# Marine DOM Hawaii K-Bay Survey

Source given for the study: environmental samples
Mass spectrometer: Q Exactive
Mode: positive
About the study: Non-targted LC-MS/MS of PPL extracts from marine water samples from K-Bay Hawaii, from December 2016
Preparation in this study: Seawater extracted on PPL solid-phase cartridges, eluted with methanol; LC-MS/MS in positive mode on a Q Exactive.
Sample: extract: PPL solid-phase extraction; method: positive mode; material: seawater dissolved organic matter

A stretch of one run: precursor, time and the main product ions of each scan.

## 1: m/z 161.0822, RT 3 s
79.0293 10
92.0495 11
93.0448 56
94.0530 5
95.0605 16
96.0445 27
107.0606 6
108.0559 5
111.0552 11
119.0603 20
120.0557 94
121.0641 25
134.0712 21
161.0826 100

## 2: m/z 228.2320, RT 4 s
84.0804 2
102.0911 2
114.1363 2
127.8366 2
228.2322 100

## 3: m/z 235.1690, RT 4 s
179.1058 25
189.0903 4
225.8597 3
235.1693 100

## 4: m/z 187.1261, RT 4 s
83.0856 23
88.0216 100
122.1641 5
149.0521 4
187.1262 35

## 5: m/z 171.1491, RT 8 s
83.0858 12
89.0710 73
171.1492 100

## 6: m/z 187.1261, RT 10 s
83.0857 25
88.0217 100
187.1263 38

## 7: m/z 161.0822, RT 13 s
79.0293 12
92.0495 10
93.0448 60
94.0400 5
95.0604 18
96.0444 26
107.0604 5
108.0558 6
111.0555 10
119.0604 23
120.0556 100
121.0642 23
134.0714 17
161.0824 96

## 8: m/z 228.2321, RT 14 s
80.0307 2
86.0373 2
95.9595 2
116.1067 2
228.2323 100

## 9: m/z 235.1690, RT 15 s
78.0638 3
179.1065 22
220.1891 3
221.0959 4
235.1691 100

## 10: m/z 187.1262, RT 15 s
83.0857 20
88.0216 100
107.0834 5
137.0187 5
187.1261 45

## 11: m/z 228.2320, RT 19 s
95.9312 1
117.9396 2
117.9511 2
132.9246 2
163.7976 1
183.9842 2
228.2322 100

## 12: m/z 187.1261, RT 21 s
83.0855 26
88.0217 100
134.0275 5
187.1259 47

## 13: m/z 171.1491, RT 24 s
83.0856 16
89.0710 83
171.1492 100

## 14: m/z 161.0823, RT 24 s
79.0294 13
92.0495 11
93.0449 57
95.0606 15
96.0442 22
108.0559 10
111.0554 9
119.0603 23
120.0557 88
121.0640 21
134.0710 17
136.0518 3
144.0558 4
161.0823 100

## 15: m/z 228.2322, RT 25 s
82.8096 1
197.4077 2
228.2323 100

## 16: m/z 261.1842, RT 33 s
84.9598 12
190.9890 10
191.9894 6
205.1223 11
218.9841 40
219.9851 41
220.9436 10
220.9817 41
233.0121 13
234.0120 13
237.9080 25
238.9539 14
242.9491 4
261.1848 100

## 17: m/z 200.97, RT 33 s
84.9598 8
128.1429 11
128.9509 7
134.9988 24
135.9996 6
153.0097 11
155.9749 10
162.9938 28
163.9947 10
172.9785 7
177.9561 8
190.9886 100
191.9898 30
200.9727 19

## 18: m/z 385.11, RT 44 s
189.0909 29
215.1073 26
231.1020 27
259.0969 39
287.0911 40
305.1020 62
321.1002 30
323.1148 45
333.0971 71
333.1343 30
351.0699 35
351.1095 100
368.1400 39
369.1190 68

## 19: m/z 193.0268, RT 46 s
84.9598 78
97.0076 38
102.9702 14
106.9919 22
107.9599 20
125.0025 38
133.0172 25
135.0440 17
147.0233 48
151.0278 20
161.0123 38
165.0340 100
179.0229 41
193.0288 13

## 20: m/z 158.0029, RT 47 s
78.9972 8
84.9599 71
90.9479 7
97.0077 40
102.9703 15
106.9920 45
111.9685 6
113.9637 11
116.9663 7
125.0025 100
128.9508 22
130.9821 13
144.9975 10
146.9613 12

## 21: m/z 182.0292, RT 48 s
88.9527 4
90.9478 6
105.9630 3
113.9637 93
116.9663 13
130.9819 17
131.9533 3
131.9742 38
141.9586 18
144.9975 13
156.9979 7
159.0132 100
159.9692 18
160.0139 13

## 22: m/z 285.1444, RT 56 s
97.0285 3
152.0581 2
197.0921 14
224.1159 6
225.1236 8
226.1474 5
239.1027 12
239.1388 6
241.1183 2
252.1098 10
253.1151 4
270.1205 17
271.1239 4
285.1442 100

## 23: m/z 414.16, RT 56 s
100.0756 2
149.0596 2
178.0721 10
192.0881 4
194.0669 6
220.0832 30
221.0851 5
238.0935 100
239.0972 13
259.0977 2
333.0970 5
334.0952 2
379.1044 6
380.1026 4

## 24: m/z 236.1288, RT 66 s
120.0807 2
146.0601 100
166.0856 2
169.9331 3
183.9124 5
191.0820 2
201.9233 5
203.9394 4
213.9228 20
218.1177 4
219.0783 4
219.1133 8
231.9333 3
236.1280 66

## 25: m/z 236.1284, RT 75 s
120.0802 4
169.9331 8
183.9121 12
191.0813 4
192.1009 4
201.9224 11
203.9388 7
213.9230 46
218.1166 9
219.0785 9
219.1136 10
219.9327 4
231.9330 6
236.1279 100

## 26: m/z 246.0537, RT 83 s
85.0285 4
86.0966 2
95.0605 21
97.0760 5
109.0760 2
111.0553 14
124.0870 15
135.0786 4
138.1025 29
152.0817 5
200.0486 53
201.0524 6
218.0597 4
246.0543 100

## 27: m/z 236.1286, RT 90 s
120.0807 3
146.0595 3
169.9328 8
177.0540 6
183.9122 16
201.9221 14
203.9385 9
213.9227 68
218.1175 6
219.0773 6
219.1128 16
219.9333 6
231.9334 9
236.1279 100

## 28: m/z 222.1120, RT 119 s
91.0542 5
107.0857 4
119.0493 12
120.0808 100
135.0442 5
149.0233 4
163.0392 14
176.9809 4
178.1225 15
199.9962 6
204.1020 4
205.0975 7
205.1336 4
222.1124 51

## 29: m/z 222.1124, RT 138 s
91.0542 11
107.0857 10
116.0707 11
119.0492 21
135.0441 11
163.0389 22
176.1061 6
176.9805 11
178.0868 8
178.1225 26
199.9965 12
204.1011 10
205.0984 15
222.1126 100

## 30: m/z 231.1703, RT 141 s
86.0966 100
87.0998 6
118.0860 3
132.1019 4
185.1652 4
186.1120 2
197.0806 2
208.9545 3
231.1704 9

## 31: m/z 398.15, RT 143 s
189.0908 29
271.0972 49
289.1080 35
317.1019 67
317.1386 32
335.1147 46
336.1071 31
345.0952 48
363.1107 80
364.1052 38
380.1364 31
381.1220 100
382.1151 33
398.1458 40

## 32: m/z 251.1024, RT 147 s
88.0393 26
146.0599 100
147.0634 13
215.0816 4
251.1025 5

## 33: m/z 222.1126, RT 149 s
91.0542 13
119.0492 28
120.0808 54
136.0757 17
152.0562 10
163.0392 17
166.0864 31
176.1071 13
177.1028 11
178.1226 24
199.9965 11
204.1022 22
205.1340 19
222.1128 100

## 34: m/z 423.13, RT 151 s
86.0964 19
120.0808 100
136.0755 28
249.1229 38
343.1205 22
359.1148 23
360.1106 23
387.1139 27
388.0988 16
389.1270 22
405.1233 41
406.1154 33
406.1570 29
423.1290 88

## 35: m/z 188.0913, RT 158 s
96.0444 18
100.0393 23
100.0759 10
102.0914 10
114.0550 11
118.0652 8
128.0705 10
142.0500 28
142.0863 100
143.0905 9
146.0603 24
146.0811 47
170.0812 25
188.0933 9

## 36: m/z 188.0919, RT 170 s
96.0444 16
100.0393 23
100.0757 9
102.0914 11
114.0550 11
128.0707 7
142.0499 25
142.0863 100
143.0900 10
146.0812 49
147.0852 4
170.0813 23
188.0916 9

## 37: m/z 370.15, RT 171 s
157.1014 39
201.0902 48
229.0857 38
261.1111 46
271.0962 46
289.1070 69
307.1181 71
317.1017 59
335.1147 100
336.1099 44
352.0992 47
352.1390 37
353.1261 93
370.1535 53

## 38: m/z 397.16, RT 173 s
201.0909 48
245.1174 43
317.1017 53
317.1384 42
333.0982 42
335.1140 48
345.1341 45
361.1317 39
362.1236 51
363.1093 100
379.0987 48
379.1510 45
380.1364 88
381.1161 70

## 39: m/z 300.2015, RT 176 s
86.0965 4
87.0440 2
89.0598 100
90.0631 5
133.0859 61
134.0890 5
151.0968 2
177.1123 17
178.1154 2
195.1229 3
239.1486 3
283.1746 51
284.1781 9

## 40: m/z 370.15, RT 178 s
201.0917 46
217.0864 50
243.1019 44
261.1111 55
271.0959 45
289.1069 100
307.1184 87
317.1022 64
325.1339 42
335.1130 96
352.1019 47
352.1423 43
353.1270 95
370.1482 44

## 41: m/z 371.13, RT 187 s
86.0966 56
89.0597 98
133.0861 62
273.1117 47
291.0854 49
291.1221 59
308.1135 44
319.1171 80
327.1992 56
336.1098 49
337.0913 69
337.1276 100
354.1168 67
355.1395 63

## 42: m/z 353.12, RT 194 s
173.0960 36
289.1087 48
290.1031 49
291.1280 33
307.1228 36
309.1449 45
318.0993 37
318.1363 38
335.1183 71
335.1581 53
336.1089 71
336.1459 66
337.1349 42
353.1241 100

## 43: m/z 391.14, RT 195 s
86.0965 6
95.0491 4
109.0649 4
149.0235 100
150.0267 10
167.0341 8
311.1127 4
339.1070 4
346.1343 5
357.1147 4
373.1346 10
374.1288 8
374.1689 5
391.1412 25

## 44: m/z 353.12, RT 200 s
173.0956 30
289.1076 39
307.1201 35
308.1446 31
309.1449 32
317.1035 31
318.1017 30
318.1325 30
319.1191 33
335.1176 71
336.1055 71
336.1472 64
337.1334 37
353.1232 100

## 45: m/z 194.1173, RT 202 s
107.0491 4
107.0855 2
121.0645 2
121.1012 2
135.0440 53
136.0474 6
136.0755 2
148.0754 2
149.0603 2
149.0960 2
150.0915 2
176.0703 5
176.1069 2
194.1175 100

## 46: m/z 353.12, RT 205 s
86.0965 32
173.0962 37
201.0902 32
229.0858 35
289.1083 38
290.1038 47
317.1048 35
318.1330 38
319.1183 37
335.1162 68
336.1080 70
336.1453 71
337.1321 35
353.1242 100

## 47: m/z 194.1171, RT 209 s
107.0492 5
107.0854 2
121.0647 2
135.0440 56
135.0804 3
136.0474 6
149.0598 3
149.0962 3
150.0914 3
176.0706 2
177.0664 2
177.1029 2
178.0862 2
194.1175 100

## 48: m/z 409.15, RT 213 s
86.0968 31
227.1069 24
311.1271 23
327.1220 28
329.1390 22
345.1358 29
363.1486 23
373.1278 34
374.1215 27
375.1438 25
391.1446 47
392.1338 50
393.1662 31
409.1503 100

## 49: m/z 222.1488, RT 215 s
99.0440 8
106.0652 6
108.0808 17
119.0491 6
122.0964 10
150.0914 33
163.0390 5
178.1223 7
179.1066 8
194.1537 7
204.1380 10
205.0977 4
205.1224 5
222.1489 100

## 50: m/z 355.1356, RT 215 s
86.0965 53
203.1068 56
231.1011 63
247.0962 53
291.1226 52
292.1189 75
303.1219 60
320.1146 62
321.0968 70
321.1331 87
337.1320 75
338.1240 86
339.1444 62
355.1363 100

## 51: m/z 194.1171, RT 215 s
91.0540 2
107.0491 5
107.0852 2
121.1009 2
135.0440 54
135.0799 2
136.0475 6
136.0754 2
149.0595 2
149.0962 3
150.0912 2
176.0707 2
177.0903 2
194.1171 100

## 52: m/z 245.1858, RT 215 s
86.0965 100
87.0997 7
132.1018 4
199.1801 2
245.1866 4

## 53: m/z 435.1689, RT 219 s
86.0965 22
95.0493 9
109.0646 16
111.0444 9
120.0808 20
149.0236 17
371.1543 9
372.1493 19
390.1602 12
400.1412 19
417.1157 15
417.1631 19
418.1547 24
435.1748 100

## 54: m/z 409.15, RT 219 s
86.0965 30
211.1119 19
327.1232 20
329.1390 27
345.1337 24
346.1301 27
347.1509 23
363.1472 19
374.1244 22
375.1479 25
391.1435 38
392.1333 39
393.1572 20
409.1507 100

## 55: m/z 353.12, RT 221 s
173.0963 35
229.1219 32
245.1162 33
289.1080 37
290.1391 32
291.1201 33
307.1190 36
318.1359 35
319.1180 44
335.1129 61
336.1085 60
336.1457 71
337.1285 33
353.1215 100

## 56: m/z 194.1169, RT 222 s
93.0699 2
107.0491 6
107.0853 2
121.0647 2
135.0440 53
135.0801 2
136.0474 5
149.0595 2
149.0965 4
150.0911 3
166.1221 2
176.1068 3
177.0909 2
194.1175 100

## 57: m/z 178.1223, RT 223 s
88.0216 1
91.0543 14
105.0700 2
107.0857 1
119.0492 47
119.0856 1
120.0526 5
133.0649 1
133.1008 3
160.0756 4
161.0960 2
178.1225 100

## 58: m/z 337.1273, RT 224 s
86.0966 26
145.1011 19
189.0894 19
203.1065 19
273.1133 27
274.1090 23
291.1250 31
292.1186 37
293.1496 27
301.1084 20
319.1226 39
320.1134 44
320.1505 43
337.1291 100

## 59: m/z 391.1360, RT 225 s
86.0967 7
136.0755 4
149.0233 100
150.0267 9
161.0963 4
167.0341 11
183.1493 4
279.1334 6
345.1359 4
373.1304 8
373.1754 4
374.1278 5
374.1685 7
391.1380 38

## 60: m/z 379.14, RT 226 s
86.0965 34
120.0809 18
227.1066 18
241.1226 13
271.1327 14
315.1242 19
333.1324 21
343.1207 19
344.1155 14
361.1298 34
362.1210 27
362.1653 26
363.1479 19
379.1390 100

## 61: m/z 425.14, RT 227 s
86.0965 65
281.1168 41
299.1265 48
327.1220 46
345.1340 81
361.1295 51
363.1442 43
373.1273 66
389.1176 44
391.1407 100
407.1297 51
408.1297 43
408.1789 42
409.1548 73

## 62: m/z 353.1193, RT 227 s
187.1117 37
201.0902 36
215.1068 36
229.1224 37
243.1012 36
289.1075 48
317.1390 36
318.1364 39
335.1137 68
335.1534 40
336.1083 56
336.1455 68
337.1295 37
353.1219 100

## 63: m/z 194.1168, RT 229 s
76.0396 3
91.0542 5
107.0490 6
107.0855 2
121.0643 2
135.0440 57
135.0802 2
136.0472 5
149.0598 2
149.0966 3
150.0914 3
176.0705 2
176.1068 7
194.1174 100

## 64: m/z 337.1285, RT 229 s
86.0965 21
157.1010 20
187.1111 21
227.1065 21
273.1126 25
274.1093 22
291.1271 27
292.1195 27
293.1492 34
319.1216 41
319.1582 21
320.1136 42
320.1501 36
337.1283 100

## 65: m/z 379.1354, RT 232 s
86.0964 23
120.0806 34
166.0866 24
187.1085 22
215.1040 26
221.1297 21
315.1236 29
333.1349 18
334.1295 18
343.1182 22
361.1283 29
362.1210 33
362.1674 23
379.1385 100

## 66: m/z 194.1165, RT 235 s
93.0699 2
107.0493 4
107.0855 2
135.0440 50
135.0801 3
136.0475 6
136.0756 2
149.0602 2
149.0962 3
153.0908 2
176.0707 2
176.1073 2
177.0905 2
194.1174 100

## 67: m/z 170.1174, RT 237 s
79.0544 42
83.0857 78
89.0710 58
93.0699 24
97.1012 91
100.1121 57
107.0855 98
124.1121 45
125.0961 100
135.0804 40
142.1227 29
142.1464 41
153.0909 25
170.1175 67

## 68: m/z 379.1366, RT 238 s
86.0965 23
199.1116 18
221.1291 18
269.1178 18
271.1342 18
287.1281 24
315.1233 26
316.1208 19
333.1357 19
361.1270 32
362.1226 26
362.1636 20
363.1471 18
379.1383 100

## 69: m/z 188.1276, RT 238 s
79.0545 7
83.0856 18
93.0700 5
97.1013 28
107.0856 35
124.1120 15
125.0961 43
135.0805 27
142.1228 21
152.1069 10
153.0910 19
170.1176 100
171.1015 5
171.1206 16

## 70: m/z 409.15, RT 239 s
86.0965 43
239.1090 20
285.1118 23
327.1232 23
329.1386 25
345.1342 35
357.1335 21
373.1272 25
374.1235 21
375.1465 33
391.1395 43
392.1309 50
393.1594 32
409.1472 100

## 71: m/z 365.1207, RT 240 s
86.0964 27
120.0810 26
227.1068 23
253.1518 23
301.1082 24
301.1438 27
302.1394 20
320.1515 23
329.1404 22
347.1100 28
347.1529 43
348.1469 49
349.1288 25
365.1215 100

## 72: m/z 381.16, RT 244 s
187.1114 51
229.1222 54
271.1331 48
299.1273 55
301.1436 49
317.1389 60
318.1359 44
319.1180 49
345.1348 52
347.1133 59
347.1454 51
363.1471 74
364.1409 100
365.1189 63

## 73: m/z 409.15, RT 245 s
86.0965 54
299.1274 24
327.1223 27
329.1389 30
345.1349 34
347.1499 28
364.1392 22
373.1281 26
374.1238 22
375.1461 34
391.1400 32
392.1310 41
393.1595 35
409.1460 100

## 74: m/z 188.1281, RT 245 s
79.0544 8
83.0857 16
93.0699 5
97.1012 28
107.0855 33
124.1121 15
125.0961 39
126.0993 4
135.0804 25
142.1228 20
152.1070 9
153.0911 19
170.1176 100
171.1208 12

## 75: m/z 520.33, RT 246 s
86.0966 7
87.0442 11
89.0598 100
90.0631 5
129.1019 4
131.0701 4
133.0860 72
134.0892 5
177.1123 18
210.1105 14
333.1311 4
334.1289 4
447.3462 5
503.3069 9

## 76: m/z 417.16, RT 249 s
86.0966 50
147.0479 26
189.0920 21
301.1425 21
319.1172 42
319.1529 19
337.1276 41
347.1130 23
355.1392 23
365.1227 37
365.1601 23
383.1338 52
399.1492 20
417.1556 100

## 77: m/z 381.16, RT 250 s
229.1219 57
271.1326 56
299.1274 71
301.1423 56
317.1386 76
319.1199 53
319.1515 55
345.1340 67
347.1116 64
347.1479 61
363.1447 100
364.1393 92
365.1189 67
365.1655 65

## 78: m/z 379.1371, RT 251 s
86.0965 20
199.1116 17
227.1074 19
241.1214 18
269.1169 18
315.1232 27
333.1350 24
345.1340 22
361.1283 32
361.1682 16
362.1203 23
362.1670 20
363.1464 25
379.1378 100

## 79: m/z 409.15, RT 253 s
86.0964 25
299.1273 22
327.1221 21
329.1388 22
345.1343 23
347.1497 25
357.1349 24
363.1448 20
373.1258 27
375.1445 42
391.1372 30
392.1309 28
393.1590 24
409.1453 100

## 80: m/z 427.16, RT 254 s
120.0809 73
301.1428 49
311.1280 43
329.1384 77
347.1122 61
347.1492 78
357.1338 48
365.1211 53
375.1440 100
393.1092 90
393.1612 93
410.1481 41
411.1182 54
411.1663 45

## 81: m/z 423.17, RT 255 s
269.1172 25
297.1483 25
299.1280 29
341.1384 27
343.1552 24
359.1506 25
360.1487 26
361.1281 24
389.1181 29
405.1165 24
405.1605 33
406.1485 44
407.1305 31
423.1663 100

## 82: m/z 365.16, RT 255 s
86.0966 36
120.0807 39
215.1068 25
227.1077 24
241.1226 23
301.1432 37
302.1402 23
320.1506 26
329.1384 27
347.1105 26
347.1510 27
348.1465 46
349.1306 25
365.1608 100

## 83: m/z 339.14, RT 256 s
159.1173 28
187.1118 32
208.1193 31
229.1225 32
275.1275 43
276.1246 29
294.1339 29
304.1196 29
305.1377 30
321.1354 51
322.1299 60
323.1131 29
323.1504 37
339.1429 100

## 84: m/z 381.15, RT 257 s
213.1274 34
257.1170 37
299.1273 41
301.1426 47
317.1383 52
319.1179 32
345.1347 46
346.1320 33
347.1172 33
347.1497 46
363.1438 56
364.1419 78
365.1633 54
381.1531 100

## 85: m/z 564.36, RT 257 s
86.0966 6
87.0442 12
89.0598 100
90.0632 4
131.0706 5
133.0860 70
134.0892 5
136.0756 8
175.0963 5
177.1123 20
249.1597 5
447.3476 5
547.3338 6
564.3544 3

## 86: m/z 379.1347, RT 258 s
86.0964 19
227.1077 17
287.1278 19
315.1230 27
315.1596 18
316.1569 18
333.1341 26
334.1671 18
361.1285 34
361.1687 22
362.1205 27
362.1642 27
363.1453 19
379.1373 100

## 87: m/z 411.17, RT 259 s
241.1223 56
285.1141 67
285.1478 56
329.1384 67
331.1171 80
331.1544 91
349.1278 82
359.1507 65
375.1451 62
377.1227 94
377.1607 100
393.1584 62
395.1278 86
395.1808 58

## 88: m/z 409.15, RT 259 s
86.0965 34
253.1229 26
283.1326 26
299.1273 30
301.1432 27
329.1388 39
345.1350 43
346.1330 28
347.1500 27
375.1444 59
391.1376 45
392.1293 45
393.1587 51
409.1441 100

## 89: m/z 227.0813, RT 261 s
106.0653 2
149.0347 10
156.0811 3
163.9400 3
167.0711 2
181.9509 1
182.0601 9
184.0755 4
199.0865 6
200.0700 2
209.0697 4
210.0785 10
211.0810 1
227.0815 100

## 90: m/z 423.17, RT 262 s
86.0964 38
299.1273 25
313.1428 28
343.1176 25
359.1516 30
361.1667 24
371.1504 28
387.1465 27
389.1173 37
389.1653 28
405.1590 33
406.1500 33
407.1248 25
423.1641 100

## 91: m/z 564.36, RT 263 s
86.0965 8
87.0442 10
89.0598 100
90.0632 7
131.0704 4
133.0860 61
134.0893 2
136.0756 12
175.0969 2
177.1124 18
249.1595 6
277.1544 7
447.3479 5
547.3311 5
